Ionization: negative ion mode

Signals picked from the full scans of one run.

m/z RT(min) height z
136.895 16.03 1.5e1 -
682.445 16.04 3.1e1 -
916.666 16.04 2.2e1 -
871.656 16.05 1.5e1 -
485.279 16.06 4.0e1 -
1105.836 16.06 3.2e1 -
926.226 16.06 1.9e1 -
667.514 16.06 1.8e1 -
725.482 16.06 1.4e1 -
637.156 16.06 1.3e1 -
521.320 16.07 3.9e1 -
467.322 16.07 3.7e1 -
710.485 16.07 2.9e1 -
871.628 16.07 1.5e1 -
272.795 16.07 1.5e1 -
713.189 16.08 3.2e1 -
222.845 16.08 2.2e1 -
183.859 16.08 2.1e1 -
217.859 16.08 1.5e1 -
901.654 16.08 2.9e1 -
951.754 16.08 2.9e1 -
953.755 16.08 1.0e1 -
979.765 16.09 5.1e1 -
681.455 16.09 4.8e1 -
627.438 16.09 2.9e1 -
424.376 16.09 2.6e1 -
263.164 16.09 1.4e1 -
805.613 16.10 4.9e1 -
198.862 16.10 2.0e1 -
709.466 16.11 4.9e1 -
1136.864 16.11 1.3e1 -
201.860 16.12 4.2e1 -
1121.858 16.12 3.3e1 -
981.790 16.12 2.7e1 -
916.677 16.12 2.3e1 -
556.415 16.13 1.3e1 -
272.793 16.13 1.2e1 -
980.802 16.13 4.5e1 -
201.857 16.13 3.7e1 -
395.265 16.13 3.7e1 -
